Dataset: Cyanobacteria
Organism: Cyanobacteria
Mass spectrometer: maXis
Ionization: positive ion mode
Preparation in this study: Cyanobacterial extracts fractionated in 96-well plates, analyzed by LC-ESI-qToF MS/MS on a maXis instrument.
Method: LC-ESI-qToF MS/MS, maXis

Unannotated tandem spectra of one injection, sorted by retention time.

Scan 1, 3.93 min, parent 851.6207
437.1929=100.0
438.2001=20.6
439.1970=10.9
453.1637=4.8

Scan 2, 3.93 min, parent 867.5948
185.8058=3.7
226.9469=3.4
233.1673=4.0
380.8563=3.2
417.2154=3.1
437.1974=9.8
438.1978=3.3
452.2817=3.3
453.0056=4.5
453.0741=5.6
453.1677=100.0
453.2329=3.6
454.1672=29.7
455.1633=12.9
473.2411=3.4
593.8498=3.2
637.8688=4.3
677.4302=3.1
711.0172=5.0
733.0553=3.4
809.9070=3.7

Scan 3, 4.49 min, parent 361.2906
109.0621=51.6
123.0488=55.0
149.0546=52.8
159.1131=55.0
160.0859=48.3
179.0339=57.3
195.0919=56.2
202.0932=49.4
205.1203=50.5
213.8511=51.6
215.0633=67.4
219.1738=52.8
221.1577=61.8
225.1346=58.4
244.0346=65.1
252.0157=50.5
257.9380=66.3
269.0480=69.6
281.1311=56.2
284.1207=50.5
286.3115=73.0
287.1124=52.8
288.8040=67.4
304.2105=56.2
312.1570=64.0
359.1483=51.6
359.1867=65.1
359.2167=100.0

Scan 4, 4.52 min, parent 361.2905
117.9468=48.2
157.0316=39.5
158.9687=40.4
189.1569=46.5
196.0295=37.7
197.8138=37.7
205.1169=37.7
214.9349=37.7
215.9337=37.7
217.1605=53.5
219.1777=49.1
221.1103=42.1
226.0910=43.8
235.2014=57.9
240.8096=50.0
253.1952=38.6
265.2494=42.1
286.8326=45.6
294.2037=43.0
297.9476=57.0
303.1528=43.0
304.1479=45.6
316.8783=48.2
331.1937=43.0
342.8788=47.4
359.1790=80.7
359.2159=100.0
359.2454=73.7

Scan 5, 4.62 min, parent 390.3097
105.0701=22.0
149.0259=42.6
156.0731=20.6
160.1109=21.1
165.1305=21.5
178.0681=100.0
180.0762=20.2
191.1432=21.1
238.1061=19.3
248.9734=19.3
249.1084=19.7
272.9687=23.8
280.2089=20.2
298.1295=19.7
298.2119=21.1
311.9283=20.2
322.1776=25.1
340.1716=52.0
343.1772=21.1
345.2075=22.0
350.8943=19.7
358.1823=98.2
359.1837=26.9
360.1950=37.7
372.1980=66.8
374.2172=32.7
387.2628=23.3
388.2431=21.5

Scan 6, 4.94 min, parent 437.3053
133.1059=76.8
203.0982=60.9
222.9069=59.4
227.2022=71.1
228.9962=59.4
231.1360=73.9
236.0717=62.3
237.1583=59.4
241.1245=55.1
262.1539=63.8
266.1737=59.4
277.9188=58.0
295.1993=73.9
300.9430=89.9
307.1359=68.1
317.1970=58.0
318.7973=76.8
337.9557=75.4
348.1862=58.0
350.8906=58.0
354.1595=58.0
368.0963=60.9
376.9174=60.9
377.9108=62.3
379.2464=58.0
383.0144=62.3
417.2234=75.4
435.2769=100.0

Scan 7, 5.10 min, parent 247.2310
94.0401=50.0
105.0683=52.3
107.0837=51.1
111.0431=47.7
119.0842=57.9
133.0646=100.0
135.0558=52.3
135.0759=65.9
147.0839=47.7
147.1163=57.9
149.1300=48.9
151.1071=50.0
159.0756=51.1
162.9737=88.7
167.1124=45.5
169.0782=45.5
177.0894=53.4
182.0740=46.6
185.0853=54.5
187.1429=46.6
199.1399=53.4
203.1357=55.7
204.0442=47.7
219.1769=53.4
228.0912=54.5
239.0900=47.7
245.1172=55.7
245.2736=45.5

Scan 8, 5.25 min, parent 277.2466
125.0945=5.4
133.0989=4.7
133.9726=5.5
143.0906=4.5
147.0837=5.3
156.0061=4.8
179.9589=5.1
183.9067=4.5
188.0256=4.5
190.1077=4.3
193.1264=5.3
195.0991=100.0
197.1188=5.2
198.1189=4.7
204.0897=6.0
211.9842=4.4
221.0423=4.4
231.1120=4.9
236.1544=4.7
236.9870=4.5
239.1056=6.6
240.9084=4.4
240.9825=6.1
254.9618=5.1
257.0918=5.5
257.1939=4.6
275.1296=5.7
275.1639=4.4

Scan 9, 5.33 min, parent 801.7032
194.0734=56.3
220.9568=51.7
278.9019=51.7
288.1960=46.0
297.2408=51.7
313.1353=48.3
356.8725=50.6
365.1975=48.3
384.0398=48.3
412.1939=59.8
434.9083=44.8
445.9404=44.8
500.8864=59.8
650.7941=48.3
659.2731=50.6
679.7479=55.2
683.6963=64.4
690.6909=58.6
710.7316=47.1
712.8178=50.6
718.7161=52.9
719.0042=55.2
740.8289=66.7
744.7225=47.1
747.2713=49.4
748.2344=59.8
753.7690=46.0
799.4586=100.0

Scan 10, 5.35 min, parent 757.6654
77.0456=44.1
162.9867=57.1
235.1956=50.0
255.1210=50.0
270.9806=52.4
282.8937=55.9
327.2337=54.8
328.2134=45.2
329.1766=54.8
363.1737=45.2
368.2955=59.5
387.2087=60.7
442.3091=45.2
489.2520=52.4
507.2838=52.4
548.0510=59.5
554.8448=100.0
557.7968=52.4
615.7820=50.0
653.9758=55.9
657.3741=48.8
673.2654=45.2
673.8832=52.4
677.0687=79.8
689.1024=50.0
690.9631=55.9
701.0522=54.8
754.4795=55.9

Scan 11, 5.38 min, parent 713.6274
133.9935=78.9
170.0912=73.7
287.1396=73.7
288.9260=89.5
359.1766=64.9
363.1849=75.4
374.9079=66.6
410.1982=64.9
419.2055=61.4
422.1952=70.1
453.2263=61.4
455.9712=61.4
470.2596=63.1
479.1293=73.7
506.1906=98.2
506.7414=61.4
541.4330=82.4
562.4161=86.0
604.7565=93.0
614.9130=70.1
670.0197=100.0
672.0350=84.2
680.7026=70.1

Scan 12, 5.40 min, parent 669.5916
147.1175=69.0
192.1129=93.1
200.9521=81.0
231.0953=72.4
250.1712=86.2
282.8968=86.2
298.9995=72.4
303.0628=81.0
306.2545=91.4
317.2079=70.7
336.2571=98.3
337.0932=70.7
359.1839=69.0
366.8988=77.6
369.1891=98.3
407.1931=77.6
474.2677=84.5
501.0374=89.7
515.2510=79.3
562.3307=70.7
572.8401=81.0
579.9771=77.6
584.1005=70.7
592.5851=100.0
615.7714=84.5
644.1459=77.6
654.2855=72.4
667.4567=74.1

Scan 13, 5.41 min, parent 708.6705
152.0452=63.3
179.1217=61.6
185.0878=76.6
226.9488=48.3
250.0862=70.0
269.0317=63.3
293.1382=73.4
317.8993=81.7
343.1848=63.3
358.2078=66.7
395.1814=90.0
463.2475=50.0
492.1429=58.3
500.1871=66.7
509.0774=70.0
511.2931=66.7
512.2429=65.0
531.2535=61.6
545.3381=95.0
587.3269=68.3
617.8469=61.6
634.8924=100.0
661.8039=78.3

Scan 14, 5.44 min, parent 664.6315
84.9952=62.8
133.0853=52.8
139.1085=74.3
226.9537=100.0
233.1917=60.0
285.1908=57.1
291.1557=52.8
311.1315=55.7
313.2092=78.6
317.2081=57.1
326.2194=55.7
333.1741=90.0
343.2182=55.7
350.8874=54.3
352.8694=58.6
362.4232=55.7
398.7894=58.6
401.1890=55.7
404.7799=54.3
410.3232=57.1
425.1295=54.3
440.8205=74.3
495.2956=67.1
521.0034=57.1
552.4523=62.8
552.4943=54.3
583.9712=70.0
647.4267=68.6

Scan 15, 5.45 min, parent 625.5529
216.9409=44.4
217.0552=60.0
246.1063=46.7
251.1197=54.4
285.1841=47.8
287.1397=56.7
303.1878=47.8
333.1996=44.4
343.1556=43.3
363.1775=50.0
366.0650=48.9
371.0729=43.3
391.1969=44.4
401.1771=45.6
405.2445=47.8
406.2104=48.9
424.8954=77.8
427.8992=47.8
491.7947=47.8
505.0052=62.2
514.2674=45.6
542.8973=47.8
559.3345=65.6
573.1407=55.6
603.9399=46.7
622.4035=46.7
623.1111=52.2
623.3596=100.0

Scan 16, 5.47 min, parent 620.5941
101.0067=81.8
147.0018=80.0
158.9626=89.0
177.1117=80.0
186.1045=85.4
227.1036=81.8
252.8980=90.9
261.1148=78.1
265.1850=100.0
267.8649=76.3
277.1038=81.8
282.9874=63.6
293.1454=72.7
305.9624=76.3
317.2011=89.0
340.8044=80.0
373.1187=81.8
407.1774=76.3
486.8695=92.7
533.5313=69.1
553.1494=72.7
563.0865=74.5
568.7667=67.3
582.9957=76.3
603.4127=90.9
609.8957=72.7
617.3184=67.3
618.3452=83.6

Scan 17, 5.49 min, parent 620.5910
109.0643=75.0
228.9574=91.7
233.1918=75.0
235.1375=76.7
296.9732=60.0
309.1691=73.3
313.1176=76.7
327.1543=61.7
377.0608=81.7
377.2037=81.7
384.2269=76.7
425.2361=66.7
456.1539=100.0
466.8828=66.7
481.1785=65.0
547.8225=80.0
553.8046=76.7
564.5651=63.3
604.4141=58.3
618.0204=78.3

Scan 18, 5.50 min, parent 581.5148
111.9969=69.1
135.0480=74.5
158.9650=89.1
164.0755=69.1
229.7648=83.7
232.0961=81.8
247.1747=70.9
271.1539=90.9
301.1019=80.0
317.1440=72.8
322.2778=78.2
345.1891=76.4
365.1363=70.9
385.4249=74.5
414.1809=76.4
448.1865=72.8
457.8932=100.0
467.2093=72.8
515.0206=94.6
517.7606=74.5
519.1288=100.0
522.8621=94.6
533.5950=98.2
534.9057=72.8
547.3425=70.9
564.2196=87.3
579.2938=70.9
579.4001=80.0

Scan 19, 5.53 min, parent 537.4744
135.1173=72.3
159.0879=100.0
199.0891=78.5
226.9474=69.2
227.1213=67.7
251.1603=73.9
261.1273=69.2
297.0758=69.2
305.1585=78.5
336.8556=70.8
339.1969=76.9
349.0519=83.1
351.8828=69.2
366.0074=78.5
381.0815=75.4
398.8922=84.6
404.4632=72.3
417.8252=87.7
422.8548=67.7
429.3857=81.5
429.8188=75.4
460.6606=70.8
474.2719=70.8
477.2621=73.9
486.0042=73.9
503.2398=78.5
518.7390=83.1
535.2370=75.4

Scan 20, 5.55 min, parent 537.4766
156.0757=57.1
158.9575=57.1
200.9464=53.6
213.9210=53.6
218.0734=48.8
221.1104=63.1
227.1994=54.7
277.1433=71.4
296.0719=57.1
302.8550=56.0
304.8806=47.6
379.0569=46.4
395.9888=46.4
425.2188=85.7
436.8812=53.6
447.2814=54.7
454.0609=53.6
459.2057=47.6
466.2465=63.1
485.4607=58.3
490.8413=100.0
505.9710=53.6
507.4850=70.2
520.2766=46.4
532.5339=59.5
534.2710=46.4
535.2966=65.4
535.3754=59.5

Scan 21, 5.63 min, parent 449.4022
149.0227=53.2
156.0556=45.6
184.0873=51.9
216.0942=57.0
219.0791=48.1
227.0221=64.6
253.1031=55.7
258.1223=49.4
264.1452=49.4
292.8892=46.8
295.1546=65.8
309.9247=67.1
323.2318=46.8
334.9007=50.7
336.1544=59.5
337.1654=86.1
338.1602=51.9
353.1601=54.4
365.1548=54.4
373.1908=49.4
377.1952=49.4
389.2464=67.1
406.2374=100.0
407.1804=48.1
408.6633=46.8
409.1597=58.2
422.2534=50.7
447.2700=83.6

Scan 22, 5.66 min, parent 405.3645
147.0450=26.5
159.1230=21.9
164.0500=22.5
165.9464=23.0
178.0691=23.0
215.0369=27.1
220.1114=21.4
243.0843=27.1
244.1122=21.9
267.1192=23.0
270.9638=21.9
290.1479=26.5
303.1112=24.0
306.9895=29.1
312.8990=23.0
316.1526=28.6
321.2035=26.5
327.0028=23.0
329.9057=21.4
339.9522=27.1
356.2039=84.7
357.2180=24.5
369.1699=23.0
374.2099=48.0
377.2132=28.6
388.2310=100.0
388.2744=23.0
402.1451=23.0

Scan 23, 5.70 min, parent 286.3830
101.0046=31.6
128.9877=29.1
134.9833=38.0
140.9520=22.1
142.9861=28.5
150.8991=27.2
154.0810=32.3
156.8920=27.2
158.0856=26.6
170.9953=29.7
175.1073=22.8
190.0939=29.7
198.0573=28.5
201.1777=24.7
210.1457=25.9
216.9436=25.9
220.9299=36.1
225.0808=37.3
239.1481=26.6
240.9238=36.7
241.1524=25.9
267.2071=26.6
268.2652=26.6
268.2913=24.7
269.2993=28.5
271.2063=22.1
280.1657=27.2
284.2960=100.0

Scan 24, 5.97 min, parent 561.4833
160.9657=22.2
220.9342=23.1
229.1199=100.0
241.1237=25.0
247.1716=24.5
257.1516=33.8
261.1431=33.3
309.0779=24.1
311.2120=31.5
325.2172=24.5
340.9840=28.2
345.2103=31.5
361.1973=58.8
393.2456=29.6
406.6913=23.6
424.8935=36.1
429.2604=67.6
430.2562=23.6
493.2800=28.2
494.4010=25.9
504.3118=22.7
511.3224=22.2
520.5489=25.5
527.3351=36.1
529.3203=47.7
530.3202=22.2
535.1405=22.2
559.2485=23.1

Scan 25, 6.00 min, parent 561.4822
107.0888=48.8
111.0787=39.4
162.0607=41.0
166.0901=41.7
181.0470=45.7
189.1296=42.5
226.9321=46.5
229.1195=74.0
256.0847=41.0
261.1114=38.6
261.1457=77.1
287.1631=41.0
289.1898=100.0
305.9134=45.7
345.1984=50.4
395.2477=81.1
411.2492=41.0
429.2574=63.8
480.1226=42.5
488.1607=49.6
503.3428=39.4
511.3337=62.2
519.5021=53.5
527.3336=89.0
529.3220=48.8
529.4987=62.2
559.3137=51.2
559.3646=41.0

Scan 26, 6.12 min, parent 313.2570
109.0614=43.0
116.0593=38.6
125.1301=38.6
132.0313=44.7
136.9729=37.7
146.0430=41.3
147.1247=41.3
148.0408=36.8
158.9274=39.5
158.9663=44.7
161.0565=45.6
169.0857=51.8
171.0214=36.8
178.1325=42.1
187.1167=45.6
201.1185=43.9
205.1187=100.0
206.1241=36.0
235.2380=35.1
246.1528=42.1
246.9308=42.1
255.2129=35.1
265.0972=43.0
277.3420=35.1
281.7500=38.6
298.1988=36.8
310.1668=38.6
313.2547=48.3

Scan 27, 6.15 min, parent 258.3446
96.0905=10.4
110.1035=8.1
119.0884=9.4
133.1027=8.9
135.0457=7.8
140.1099=7.9
143.0718=8.9
147.1126=8.3
151.1069=7.9
161.0995=7.8
167.0479=9.6
181.1004=8.9
189.1596=20.3
191.8124=7.9
191.9723=9.1
197.0142=8.1
198.9544=9.4
209.9784=12.0
219.0822=10.9
229.1110=11.1
230.1269=9.6
231.9809=8.3
237.0481=8.1
239.2312=7.9
240.1246=9.2
240.9856=12.8
256.2641=13.9
256.2998=100.0

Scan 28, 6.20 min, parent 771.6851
163.0629=58.1
165.0865=54.1
171.0606=70.3
172.0509=55.4
183.9690=83.8
226.9480=100.0
350.9025=55.4
362.9158=98.7
385.2456=62.2
386.7937=55.4
412.0380=54.1
429.2668=83.8
430.8967=54.1
449.2323=54.1
459.2274=59.5
477.2237=66.2
491.2212=59.5
497.2105=58.1
502.1609=59.5
506.6878=66.2
545.3433=55.4
590.0068=54.1
639.8360=60.8
642.0121=59.5
683.7744=62.2
714.2369=55.4
715.2637=56.8
727.7647=54.1

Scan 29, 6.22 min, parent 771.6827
164.9919=75.4
186.0882=72.2
187.1456=67.2
191.1408=83.6
226.9545=86.9
237.1219=100.0
243.1374=65.6
322.8821=65.6
329.2090=73.8
349.2568=75.4
411.2144=70.5
441.3029=85.3
443.8964=70.5
458.2216=67.2
463.2914=80.3
469.8456=65.6
495.2912=75.4
499.2446=68.9
509.2350=70.5
522.8809=73.8
587.2648=70.5
684.8622=68.9
709.1729=91.8
710.0846=85.3
731.3817=82.0
767.4444=75.4
768.4253=67.2
769.4552=86.9

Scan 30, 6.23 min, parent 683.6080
226.9447=90.4
288.1723=71.2
289.2000=73.1
324.1705=77.0
329.2054=80.8
357.1921=67.3
375.2163=84.7
379.2121=67.3
419.2301=69.2
503.2271=71.2
506.8177=77.0
547.8087=67.3
550.7979=67.3
563.8280=78.9
597.3176=100.0
609.0850=67.3
627.8629=80.8

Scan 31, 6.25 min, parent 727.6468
184.1092=51.9
222.0138=58.4
274.1372=80.5
341.0907=59.7
347.2552=61.0
351.1482=63.6
362.1957=58.4
392.0235=62.3
399.2224=62.3
417.0327=53.2
425.2646=55.8
455.1386=50.6
477.7103=51.9
525.4772=57.1
533.2230=57.1
538.2798=51.9
539.2520=50.6
542.2341=61.0
546.8075=53.2
564.1868=61.0
606.8229=57.1
622.8077=64.9
640.3641=51.9
661.4355=61.0
680.5829=51.9
710.8585=64.9
723.9741=51.9
725.4211=100.0

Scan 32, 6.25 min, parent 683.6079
137.0999=67.9
158.9675=77.4
198.0686=67.9
199.0274=88.7
199.0752=71.7
207.1367=84.9
263.1635=67.9
270.9771=75.5
277.1732=69.8
288.9263=88.7
302.1768=67.9
320.8792=100.0
395.1736=73.6
399.1786=81.1
435.2525=75.5
435.3064=94.4
446.3435=73.6
502.9813=69.8
513.9016=69.8
516.3854=75.5
564.8392=81.1
583.3652=73.6
597.3298=69.8
604.8835=100.0
608.2943=88.7
663.2739=79.2
668.3671=77.4
679.6904=77.4

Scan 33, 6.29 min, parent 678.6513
122.1653=77.2
135.1104=75.4
139.1107=77.2
207.1279=78.9
222.1382=78.9
226.9624=82.4
269.0251=96.5
286.7011=80.7
319.1847=87.7
335.1596=71.9
342.2159=71.9
365.1438=100.0
381.2914=85.9
465.2115=94.8
487.2509=87.7
503.5791=82.4
520.0041=70.2
535.2646=78.9
555.2940=87.7
579.4451=82.4
582.9516=78.9
604.7755=78.9
612.3345=82.4
613.7977=84.2
622.3705=70.2
622.8521=73.7
623.5425=77.2
661.4608=93.0

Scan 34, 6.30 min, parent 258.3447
105.0723=29.5
131.0865=38.5
147.1153=32.8
159.1158=30.3
162.9713=31.2
163.0551=45.1
171.1151=41.0
188.9819=31.2
189.1679=37.7
199.9802=30.3
207.0651=31.2
207.1779=41.8
211.1653=36.9
213.0285=37.7
216.0361=32.8
218.8819=36.1
228.1001=29.5
256.2631=33.6
256.2986=100.0

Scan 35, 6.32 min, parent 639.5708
158.9615=71.2
197.0701=68.2
199.1032=78.8
263.1183=78.8
282.9136=63.6
329.2196=68.2
335.8924=66.7
365.0110=74.3
389.2353=66.7
401.2286=72.8
430.1904=66.7
440.8203=68.2
457.1487=68.2
469.3451=74.3
483.2494=69.7
522.9533=74.3
542.1600=100.0
553.2974=83.4
554.2983=92.5
559.8141=87.9
567.3151=69.7
570.2667=66.7
580.0203=81.8
580.4756=66.7
586.8450=74.3
632.7636=65.2
636.8394=68.2
637.4013=72.8

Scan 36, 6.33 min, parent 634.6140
60.0123=48.9
139.0756=56.7
144.0732=47.8
148.0457=43.3
158.9600=44.4
160.0834=58.9
199.0948=48.9
203.0987=54.4
205.1597=47.8
213.7842=51.1
238.1861=56.7
262.0962=54.4
265.1620=55.6
265.1912=62.2
270.3192=45.6
330.2205=44.4
345.2004=42.2
347.3219=41.1
362.9156=50.0
375.2160=46.7
481.2045=46.7
513.2567=100.0
560.7426=42.2
568.7805=45.6
571.1318=47.8
592.7887=42.2
597.2346=56.7
617.4278=84.4

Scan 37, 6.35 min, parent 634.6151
135.0782=43.9
149.0910=35.7
164.1113=49.0
183.0982=41.8
214.1132=35.7
219.1326=38.8
233.0187=39.8
247.2022=37.7
272.8572=38.8
301.1437=29.6
323.1931=50.0
326.8988=41.8
362.9203=46.9
365.1898=36.7
382.2364=36.7
400.8940=46.9
538.8110=43.9
569.3123=42.9
590.7607=51.0
610.8490=39.8
617.4243=100.0

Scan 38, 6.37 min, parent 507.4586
107.0848=98.8
139.0312=56.0
141.0869=60.7
177.0561=50.0
191.1134=59.5
196.1301=48.8
217.0817=51.2
229.1146=50.0
235.1254=50.0
240.9890=56.0
250.1998=56.0
258.0981=50.0
269.1528=54.8
285.0699=51.2
288.9194=52.4
290.9013=56.0
317.0980=50.0
322.3462=51.2
337.1630=50.0
363.1851=48.8
375.2164=52.4
391.2875=58.4
409.3083=56.0
412.8260=60.7
421.2166=51.2
421.3269=65.5
469.8328=54.8
505.2534=100.0

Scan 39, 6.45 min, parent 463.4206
121.0660=32.8
156.0769=32.8
159.0755=35.8
161.0541=34.3
186.0827=34.3
193.0819=50.0
194.0900=36.6
199.1482=35.8
205.1170=33.6
235.0978=32.8
246.1374=35.8
249.1056=32.8
265.9630=34.3
271.1606=59.7
303.8602=37.3
311.2043=36.6
321.2073=33.6
329.1664=32.8
354.2273=39.5
359.2406=42.5
372.2312=45.5
385.2962=38.1
386.0660=44.8
386.2381=33.6
417.0125=55.2
429.2996=32.8
443.2677=32.8
461.2828=100.0

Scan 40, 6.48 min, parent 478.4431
163.1543=35.8
173.0964=31.7
196.0213=45.0
254.9429=40.0
278.1248=29.2
281.1694=31.7
303.2194=32.5
325.1420=31.7
329.2017=36.7
330.2278=35.8
389.6752=39.2
393.1906=43.3
399.2464=30.8
405.2269=26.7
417.1792=35.8
419.2544=31.7
434.2554=100.0
435.2402=39.2
435.2900=50.8
436.2536=30.0
449.2790=31.7
450.2957=35.0
451.2756=29.2
456.2176=29.2
461.3404=30.0
473.2589=30.8
475.2853=23.3
476.3155=37.5

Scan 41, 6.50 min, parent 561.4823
150.0573=26.0
155.1054=25.1
160.0860=26.0
161.0571=57.4
193.0837=57.9
202.1048=25.6
203.1074=23.8
220.1826=23.8
261.1102=35.0
261.1538=37.7
273.1421=30.5
273.1944=23.3
283.1671=27.8
288.9180=56.5
293.1382=33.2
328.1919=26.0
345.1970=29.2
397.2295=24.7
409.2349=26.9
411.2483=49.8
421.2452=38.6
429.2613=100.0
461.2577=28.2
498.0273=29.2
527.3358=34.5
529.3095=56.1
559.2935=39.5
559.3461=26.9

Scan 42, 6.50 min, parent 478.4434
47.9141=43.6
162.1241=30.8
191.1464=31.6
193.1239=32.3
195.0115=44.4
209.1118=33.8
229.1081=33.1
252.0729=30.1
285.1454=30.8
302.1736=33.8
314.1855=32.3
326.9135=41.4
329.1982=33.1
346.2181=30.8
375.1933=33.8
382.8593=35.3
392.0357=53.4
429.1886=38.4
434.2578=100.0
434.3443=33.1
435.2636=100.0
445.7599=34.6
450.2881=35.3
451.3097=34.6
467.9414=47.4
475.2698=30.8
475.3177=30.8
476.1985=34.6

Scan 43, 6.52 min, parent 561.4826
161.0542=100.0
191.1043=35.8
213.9969=33.3
232.1450=34.5
243.1358=47.3
261.1482=30.9
263.1293=57.6
282.7767=30.9
288.9199=49.7
293.1348=46.1
327.2338=31.5
329.2634=31.5
343.1878=43.0
387.2480=32.1
411.2472=44.9
412.2493=43.6
427.2494=39.4
429.2607=87.3
430.2585=44.9
435.1659=33.9
439.2806=39.4
461.2532=45.4
462.2458=39.4
480.8473=68.5
480.9825=32.7
510.3405=31.5
527.3405=71.5
529.3199=41.2

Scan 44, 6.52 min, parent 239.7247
147.8353=16.3
151.0876=19.0
157.0893=20.2
162.9701=32.5
163.1138=22.6
172.8898=14.3
179.0634=25.4
179.1034=16.3
182.0902=20.2
193.0935=14.7
194.0708=17.9
195.1728=17.5
196.1023=36.9
204.1176=38.5
207.1026=30.6
214.0988=21.4
218.1318=54.0
223.1094=17.9
225.1448=100.0
226.1452=19.4
236.1321=16.3

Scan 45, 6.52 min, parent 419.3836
136.0188=83.8
151.1072=66.1
163.0477=74.2
170.9228=75.8
211.1106=61.3
213.1217=79.0
218.8737=70.9
219.1358=56.4
232.8428=61.3
249.9734=95.1
268.1353=82.2
281.2831=100.0
293.1400=58.1
294.1445=74.2
308.9770=66.1
312.8609=67.7
319.1711=58.1
320.1672=72.6
324.1779=58.1
329.6534=74.2
329.8413=58.1
350.8839=62.9
368.9145=56.4
370.2227=100.0
381.9801=56.4
388.2318=59.7
389.2357=59.7
417.2602=59.7

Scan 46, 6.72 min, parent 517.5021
139.0407=45.7
149.0208=51.1
175.1525=41.5
191.1025=41.5
226.9480=100.0
249.1940=57.4
265.1431=61.7
277.1406=43.6
305.1713=43.6
336.8127=42.6
345.1974=42.6
354.1268=55.3
360.1847=48.9
360.9025=45.7
378.8562=42.6
389.2478=41.5
391.1147=41.5
406.9170=45.7
415.8600=58.5
460.2050=44.7
474.2298=61.7
475.1965=50.0
481.2840=43.6
497.9834=45.7
512.7485=40.4
514.0875=55.3
515.2612=43.6
515.9343=44.7

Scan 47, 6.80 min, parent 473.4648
123.0842=47.9
191.1215=45.8
224.1388=44.8
230.0094=47.9
247.1718=58.3
263.2024=46.9
268.9601=52.1
279.1588=58.3
288.9362=59.4
302.1666=55.2
303.1428=42.7
303.9991=47.9
351.1327=45.8
363.4315=46.9
369.1551=56.3
375.9181=47.9
378.1744=56.3
398.2770=54.2
405.3005=45.8
405.3970=44.8
408.8493=53.1
414.1773=51.0
417.1224=58.3
428.1791=50.0
443.2923=41.7
448.8279=47.9
454.1122=51.0
471.3039=100.0

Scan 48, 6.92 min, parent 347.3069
105.8918=8.9
121.0661=9.0
140.9167=9.2
150.8235=9.2
173.0912=9.4
175.1207=10.7
190.1007=9.6
209.1121=18.1
219.1319=14.8
221.1132=100.0
222.1140=16.1
222.1461=11.1
259.1411=9.2
259.1703=10.0
260.1727=81.3
261.1447=23.2
261.1770=28.1
270.3126=13.8
271.3115=9.6
277.1899=8.9
286.3048=12.9
289.1718=9.4
292.1636=12.4
301.1788=28.4
302.1797=9.6
305.0546=8.9
315.1949=9.4
330.2129=8.9

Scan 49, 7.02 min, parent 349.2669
121.0244=14.5
139.9663=13.9
179.0712=12.8
187.0716=13.4
203.1440=12.8
210.1342=13.9
220.1400=17.0
221.1117=36.2
228.9241=13.9
248.1736=15.6
249.1557=15.3
256.1101=13.4
261.1446=100.0
262.1530=14.8
265.1102=14.5
270.3169=31.5
273.1793=14.2
274.0021=13.4
289.1423=13.9
289.1761=12.8
289.2115=12.8
301.1738=19.8
305.1378=13.1
306.2406=14.2
329.0788=15.3
347.1513=25.6
347.2180=23.4
349.2623=17.3

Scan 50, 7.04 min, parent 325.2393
119.0852=42.9
135.0781=25.0
139.1108=23.0
145.1044=25.0
147.0837=22.4
149.0935=23.5
165.0971=23.5
171.1151=23.0
180.0631=24.0
180.1192=23.0
192.1406=23.0
206.1927=24.0
207.1138=22.0
213.0198=30.6
221.1134=100.0
222.1235=28.1
233.1827=23.0
235.2107=32.1
236.1393=23.5
258.9136=24.0
266.9894=22.4
267.2668=24.0
278.0916=24.0
286.3101=51.0
287.1193=22.0
287.3182=28.1
289.1559=27.0
294.2773=23.0

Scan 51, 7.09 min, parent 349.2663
104.0225=37.2
107.9657=36.2
109.9659=38.1
130.0838=45.7
161.0945=42.9
183.1171=41.9
217.1137=49.5
217.1577=42.9
224.1267=48.6
239.1021=60.0
256.1898=37.2
260.1702=56.2
266.9048=37.2
270.3140=84.8
271.1704=53.3
271.3212=38.1
274.2921=50.5
281.9472=52.4
285.1335=45.7
288.7703=43.8
298.9652=38.1
301.1817=40.0
307.2269=38.1
309.1656=38.1
313.6776=41.0
325.1025=49.5
347.1613=50.5
347.2185=100.0
